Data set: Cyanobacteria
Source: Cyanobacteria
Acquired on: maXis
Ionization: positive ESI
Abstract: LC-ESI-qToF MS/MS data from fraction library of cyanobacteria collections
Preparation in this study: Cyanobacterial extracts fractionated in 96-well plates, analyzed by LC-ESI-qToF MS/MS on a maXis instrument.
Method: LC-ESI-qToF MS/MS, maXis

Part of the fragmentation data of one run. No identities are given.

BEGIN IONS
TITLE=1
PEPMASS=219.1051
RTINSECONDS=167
111.0829 137
115.0740 230
140.0659 163
155.0816 232
171.1174 129
173.0800 151
173.1638 187
176.0818 146
196.0279 172
199.0689 134
200.1129 129
207.0987 129
217.0826 168
217.1060 999
END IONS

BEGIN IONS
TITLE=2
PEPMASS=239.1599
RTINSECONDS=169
107.0874 276
113.1008 286
121.0623 247
138.0476 276
142.0522 252
162.9811 252
166.0574 271
169.0796 267
181.0907 281
182.0831 999
194.0559 257
196.0970 262
209.9861 257
219.1005 296
END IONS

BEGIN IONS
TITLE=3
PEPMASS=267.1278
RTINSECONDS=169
149.0642 703
163.0994 440
171.0759 727
191.1059 631
193.0805 640
208.0016 440
209.0740 887
210.0794 455
220.0999 615
231.0983 455
233.1107 575
242.0305 528
265.1035 679
265.1418 999
END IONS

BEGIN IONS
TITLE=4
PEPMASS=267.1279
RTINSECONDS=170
137.0946 284
147.1210 275
149.0568 373
164.0619 391
183.1067 284
193.0848 315
195.0985 466
197.1113 342
209.0796 528
233.1142 462
249.1074 328
251.1241 333
265.1030 928
265.1375 999
END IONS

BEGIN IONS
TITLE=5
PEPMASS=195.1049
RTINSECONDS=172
105.0742 999
109.0999 519
134.0380 374
134.0656 762
135.1237 381
137.0951 348
143.0308 368
148.0128 348
148.0370 355
161.0922 572
166.0727 427
171.0498 401
179.1076 539
179.9885 355
END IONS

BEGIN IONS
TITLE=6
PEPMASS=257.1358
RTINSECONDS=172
105.0756 463
109.1061 343
144.0808 500
185.0726 400
195.0654 473
200.0881 442
204.0638 323
212.1061 687
214.1112 375
228.0889 598
229.0937 447
229.1329 999
241.0980 400
242.1042 515
END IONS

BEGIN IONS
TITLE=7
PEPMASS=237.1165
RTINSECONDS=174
121.0688 84
154.0637 153
165.0667 78
169.0703 110
171.0706 89
176.0502 82
182.0847 999
183.0873 91
195.0951 205
196.0982 173
208.1077 88
222.1173 95
225.0593 92
235.1333 153
END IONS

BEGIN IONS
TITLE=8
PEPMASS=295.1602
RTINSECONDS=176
139.0733 200
147.0774 172
160.1331 999
161.1408 180
203.1045 170
219.1006 969
220.1006 327
230.0931 246
251.1972 188
257.1575 236
277.1387 195
277.1684 205
293.1334 426
293.2433 502
END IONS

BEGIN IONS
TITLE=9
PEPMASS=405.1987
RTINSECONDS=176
171.1254 268
191.1042 349
205.0840 331
205.1260 281
219.1055 382
275.1525 349
283.0603 327
339.1555 366
357.1634 306
371.1876 999
373.1630 276
385.1085 323
389.2082 485
403.1759 502
END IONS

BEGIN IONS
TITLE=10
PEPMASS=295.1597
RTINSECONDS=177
160.1320 445
161.1426 154
179.0830 180
215.1811 144
219.0979 999
220.1028 154
235.1386 169
257.2520 165
260.1989 145
265.1399 262
277.1516 173
293.1317 338
293.1539 145
293.2405 360
END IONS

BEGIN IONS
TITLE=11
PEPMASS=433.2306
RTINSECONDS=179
190.1227 387
219.1441 382
242.1484 353
251.1243 338
269.1409 397
281.0838 421
303.1606 358
315.1578 431
355.1832 343
373.1894 999
415.2139 759
417.2119 426
431.2055 558
431.2221 656
END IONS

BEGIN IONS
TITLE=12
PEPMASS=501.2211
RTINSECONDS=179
145.1039 215
165.1331 202
262.1232 376
263.0860 190
264.1418 527
279.1482 225
280.1412 199
284.2008 215
287.2060 268
379.1309 575
384.1844 999
385.1852 557
386.1839 190
499.1870 380
END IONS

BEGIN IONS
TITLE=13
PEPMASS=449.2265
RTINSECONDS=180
205.1106 431
233.1173 401
257.0566 395
267.0804 380
309.0913 441
383.1062 395
417.1876 801
417.2541 416
418.1956 507
446.1776 512
446.2040 375
447.2028 760
447.2273 406
447.2880 999
END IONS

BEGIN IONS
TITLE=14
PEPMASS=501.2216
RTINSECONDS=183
238.1262 273
244.0928 280
246.1328 616
262.1251 267
263.1544 247
264.1413 999
281.1364 409
281.1722 239
282.1494 394
379.1355 466
384.1811 642
483.1974 683
484.1986 356
499.1912 299
END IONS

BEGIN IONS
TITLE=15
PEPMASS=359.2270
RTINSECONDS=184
111.0452 412
167.7898 234
183.1165 223
280.1357 308
281.1338 230
283.0841 304
315.1231 316
323.1319 234
325.1448 234
339.2100 286
341.1805 308
342.1721 260
357.1332 999
357.2061 624
END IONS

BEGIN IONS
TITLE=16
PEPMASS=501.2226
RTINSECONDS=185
238.1259 513
246.1300 375
262.1268 226
263.1244 159
264.1415 999
265.1465 258
279.1684 214
281.1369 649
282.1452 232
379.1369 240
465.2050 171
483.2006 750
484.2022 258
499.1923 163
END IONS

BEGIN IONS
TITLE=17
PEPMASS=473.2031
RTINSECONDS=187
95.0525 513
129.0692 576
161.0557 468
214.1341 603
244.0840 495
266.1485 477
275.1703 477
331.1563 486
358.2887 477
409.1902 810
410.1981 999
425.1853 531
433.2181 477
450.6825 513
END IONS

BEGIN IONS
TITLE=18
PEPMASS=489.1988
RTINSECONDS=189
162.0896 140
163.0912 40
246.1314 43
248.1477 49
263.1629 36
270.1292 999
271.1333 186
272.1295 79
286.1309 66
350.0940 90
351.0871 46
367.1158 122
368.1171 41
487.1699 87
END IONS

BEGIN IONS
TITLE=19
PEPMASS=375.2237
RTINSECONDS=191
100.1121 569
181.1215 268
199.1437 359
214.0798 259
215.1062 286
215.1421 350
241.0965 244
315.1920 460
341.1697 289
343.1902 423
355.2009 402
357.2142 362
358.2224 250
373.1993 999
END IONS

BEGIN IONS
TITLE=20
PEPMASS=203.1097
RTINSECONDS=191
95.0837 209
105.0704 250
130.0653 331
130.0878 250
147.0819 296
163.0886 326
166.0270 270
171.0815 270
174.0559 999
174.1212 214
177.9697 240
187.1185 321
195.9505 219
197.9943 265
END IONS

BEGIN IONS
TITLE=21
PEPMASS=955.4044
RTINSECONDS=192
270.1298 174
439.2026 129
467.2117 93
473.1874 462
474.1908 185
489.1845 999
490.1841 405
491.1793 136
503.1992 460
504.2014 238
505.1653 91
505.1979 88
508.2179 106
511.1613 171
END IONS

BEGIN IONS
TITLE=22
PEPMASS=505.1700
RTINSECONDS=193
161.1364 77
196.0636 155
287.0901 81
325.2008 105
329.1701 160
401.1892 92
411.2027 129
432.7169 94
439.2019 216
440.2086 228
441.1962 102
487.2018 80
503.2004 999
505.1679 556
END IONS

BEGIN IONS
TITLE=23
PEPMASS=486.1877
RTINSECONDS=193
162.0888 257
246.1265 24
270.1293 999
271.1318 110
286.1263 44
287.1559 23
305.1324 22
307.1866 23
309.2013 45
328.1400 25
350.0866 51
367.1137 53
483.1978 37
484.2038 40
END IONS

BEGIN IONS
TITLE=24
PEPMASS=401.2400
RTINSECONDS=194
138.0746 168
163.1069 228
181.1231 280
203.1018 907
221.1153 351
221.1512 241
222.1553 204
223.1309 807
224.1367 181
283.0901 218
327.1278 194
385.1697 181
398.9716 999
399.2117 296
END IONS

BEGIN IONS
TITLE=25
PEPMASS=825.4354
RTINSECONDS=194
373.1972 52
397.1819 55
417.2287 50
419.2613 73
431.1898 52
433.2096 79
455.2095 54
461.2551 53
463.2097 55
473.1879 999
474.1909 298
475.1880 162
479.2130 69
489.1855 72
END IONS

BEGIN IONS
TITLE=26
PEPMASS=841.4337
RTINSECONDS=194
270.1209 105
329.1495 83
357.1330 74
391.2047 98
409.2040 82
421.1809 75
429.2101 74
435.2321 92
447.1994 93
473.1907 999
474.1923 461
475.1917 109
476.1727 82
489.1693 95
END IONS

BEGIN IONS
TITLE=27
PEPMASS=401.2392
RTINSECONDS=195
169.1012 114
193.1280 126
203.1046 999
204.1071 158
216.1041 118
221.1128 264
221.1500 262
245.1166 118
292.2033 124
295.1387 118
321.2071 168
345.2443 120
398.9728 230
399.2291 164
END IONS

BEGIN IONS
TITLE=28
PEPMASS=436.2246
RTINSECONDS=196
147.0849 566
179.1043 990
201.0754 716
206.0993 999
242.1513 893
246.1221 751
295.1046 743
295.1371 663
300.1222 751
303.1664 566
344.0810 583
417.1980 910
433.2191 910
434.2249 751
END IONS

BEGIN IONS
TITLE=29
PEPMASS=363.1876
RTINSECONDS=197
165.0518 411
175.0720 133
199.0710 147
205.0836 519
207.0978 665
245.1146 315
259.1336 157
261.1444 146
317.1358 999
318.1358 193
319.1516 166
329.1720 218
361.1620 229
361.2374 147
END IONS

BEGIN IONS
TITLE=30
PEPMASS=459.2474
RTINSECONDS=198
135.1157 308
159.1097 337
179.0856 237
187.0881 246
205.0858 241
315.1602 241
317.0313 237
339.1894 999
340.2042 266
347.0839 250
355.1582 295
399.2156 920
400.2137 383
457.1924 350
END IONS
